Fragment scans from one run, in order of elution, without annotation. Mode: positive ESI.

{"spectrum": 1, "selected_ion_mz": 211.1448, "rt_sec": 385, "ions": [[211.1471, 100], [98.0598, 12], [86.0966, 10], [183.1507, 7], [179.0252, 7], [136.0978, 6], [151.0480, 6], [97.1030, 6], [154.0753, 6], [156.0855, 5], [126.0436, 5], [155.0630, 5], [154.0907, 4], [155.1616, 4], [185.0742, 4]]}

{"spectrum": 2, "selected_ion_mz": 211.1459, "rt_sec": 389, "ions": [[211.1481, 100], [114.0913, 36], [86.0960, 25], [171.0922, 13], [183.0870, 13], [140.1243, 11], [183.1498, 10], [192.1665, 9], [81.0667, 9], [115.1015, 8], [130.9978, 8], [161.9009, 8], [95.0846, 8], [158.0142, 5]]}

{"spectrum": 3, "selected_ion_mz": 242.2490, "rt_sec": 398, "ions": [[242.2512, 100], [98.0574, 11], [217.9534, 11], [176.0682, 10], [131.0007, 9], [204.0033, 8], [184.8908, 7], [225.1292, 7], [181.0959, 7]]}

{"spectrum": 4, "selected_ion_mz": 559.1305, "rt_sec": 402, "ions": [[559.1304, 100], [357.0680, 6], [419.1758, 5], [282.0517, 5], [225.0441, 5], [371.0987, 3], [299.0568, 3], [301.0599, 3], [226.0425, 3], [259.9510, 3], [361.0499, 3], [286.0248, 2], [358.0651, 2], [376.0785, 2], [167.0170, 2], [298.2652, 2], [190.9066, 2], [212.0358, 2], [228.0376, 2], [430.0930, 2], [519.1227, 2], [215.1395, 2], [301.7936, 2], [359.0480, 2], [403.1363, 2], [208.0338, 2], [268.7263, 2], [355.0802, 2]]}

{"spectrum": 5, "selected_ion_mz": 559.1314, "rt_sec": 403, "ions": [[559.1287, 100], [301.0626, 18], [357.0685, 16], [358.0749, 12], [308.8959, 11], [433.2536, 11], [371.0976, 10], [167.1519, 10], [228.1684, 10], [554.6075, 9], [191.0027, 9], [225.2809, 9], [557.2861, 9], [229.0822, 8], [229.1007, 8], [227.0326, 8], [255.9276, 8], [373.0895, 8], [212.9352, 8], [237.1019, 8], [283.1691, 8], [343.2891, 7], [184.8885, 7], [217.1281, 7], [331.2122, 7], [360.1901, 7], [200.9838, 7], [223.0645, 7]]}

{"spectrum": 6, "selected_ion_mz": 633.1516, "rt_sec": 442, "ions": [[633.1487, 100], [357.0692, 9], [225.0452, 8], [208.0385, 7], [119.0867, 7], [371.1010, 6], [361.0349, 5], [149.0442, 5], [162.9657, 5], [117.9563, 5], [355.0650, 5], [373.1013, 5], [75.0406, 4], [298.0922, 4], [301.0665, 4], [344.9961, 4], [211.9741, 4], [258.9856, 4], [338.1459, 4], [373.0618, 4], [445.1210, 4], [448.9417, 4], [437.9153, 4], [573.4916, 4], [197.9718, 4], [209.0294, 4], [330.1329, 4], [431.0849, 4]]}

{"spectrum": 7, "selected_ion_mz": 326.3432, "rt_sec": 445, "ions": [[326.3402, 100], [285.2754, 33], [220.8747, 14], [303.2861, 13], [267.2667, 12], [148.0684, 12], [303.3318, 12], [86.1044, 11], [283.0260, 11], [210.8908, 11], [263.1943, 11], [230.8876, 11], [244.1393, 10], [115.9664, 10], [261.8945, 9], [268.2823, 9], [321.8003, 9], [135.1122, 8], [149.0846, 8], [324.3362, 8], [232.8605, 8], [163.0751, 8], [233.9027, 7], [97.1037, 7], [137.0590, 7], [286.9816, 7], [247.2437, 6], [184.2101, 6]]}

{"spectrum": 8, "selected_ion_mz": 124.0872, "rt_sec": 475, "ions": [[124.0861, 100], [83.0594, 11]]}

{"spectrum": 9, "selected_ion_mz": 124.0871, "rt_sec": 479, "ions": [[124.0872, 100], [116.9741, 3]]}

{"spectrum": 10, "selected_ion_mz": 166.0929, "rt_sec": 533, "ions": [[120.0803, 100], [166.0966, 44], [124.0845, 34], [80.0516, 9], [124.0325, 9], [125.0793, 8], [126.1011, 8], [149.0193, 8], [98.0604, 6], [131.0452, 6], [138.0678, 6], [148.0790, 5], [122.0994, 5], [80.9478, 3], [121.0828, 3]]}

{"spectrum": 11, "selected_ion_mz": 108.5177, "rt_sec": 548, "ions": [[87.0004, 100], [83.0585, 42]]}

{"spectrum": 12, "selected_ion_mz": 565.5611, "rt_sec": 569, "ions": [[310.3112, 100], [282.2806, 98], [565.5616, 57], [327.3379, 43], [299.3070, 29], [281.2975, 26], [309.3242, 17], [311.3181, 9], [300.3018, 9], [283.2844, 9], [328.3406, 7], [397.1978, 5], [312.3203, 5], [291.0241, 5], [125.0920, 5], [311.2916, 5], [296.2551, 4], [80.9489, 4], [563.4144, 4], [197.1319, 4], [357.2729, 4], [329.3566, 3], [547.5540, 3], [181.0495, 3], [258.8901, 3], [400.2094, 3], [544.5048, 3], [111.0395, 3]]}

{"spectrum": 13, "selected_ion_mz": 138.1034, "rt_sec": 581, "ions": [[138.1054, 100], [98.0705, 15], [121.0857, 14], [110.0759, 14], [122.0846, 14], [97.0779, 12], [98.0957, 12], [79.0200, 10], [92.0483, 10], [80.9433, 9], [125.0481, 8], [107.0782, 5]]}

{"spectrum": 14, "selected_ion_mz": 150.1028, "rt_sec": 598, "ions": [[150.1047, 100], [90.9797, 13], [82.9428, 13], [82.0670, 12], [105.0465, 11], [110.0872, 11], [80.9470, 10], [111.0638, 9], [106.9097, 5]]}

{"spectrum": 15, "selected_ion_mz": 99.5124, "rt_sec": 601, "ions": [[97.0096, 100], [88.0046, 84], [87.0046, 29], [98.0075, 26], [96.0094, 15], [78.9998, 14], [89.0023, 14], [77.9986, 14], [83.9975, 8], [79.9959, 5], [90.9479, 4], [92.9989, 2]]}

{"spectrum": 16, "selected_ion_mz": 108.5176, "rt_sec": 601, "ions": [[87.0040, 100], [96.0092, 28], [77.9991, 23], [88.0053, 5], [86.0053, 4], [97.0014, 4], [99.9488, 3], [82.9954, 3], [95.0115, 3], [78.9994, 2]]}

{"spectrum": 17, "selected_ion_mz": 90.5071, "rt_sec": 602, "ions": [[87.0041, 100], [88.0040, 82], [77.9995, 26], [78.9990, 24], [89.0025, 11], [83.9970, 7], [80.0000, 4]]}

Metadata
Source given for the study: Homo sapiens
Acquired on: maXis
Preparation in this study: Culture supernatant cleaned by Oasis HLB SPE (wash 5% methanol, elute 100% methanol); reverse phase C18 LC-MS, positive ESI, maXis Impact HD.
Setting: anaerobic
Strain: Parabacteroides merdae CL09T00C40
Method: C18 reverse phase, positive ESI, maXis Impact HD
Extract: SPE, 100% methanol elution
Medium: tryptic soy broth
Material: culture supernatant
Title: HMP cultures full set
Tags: bacteria, cultures, gut
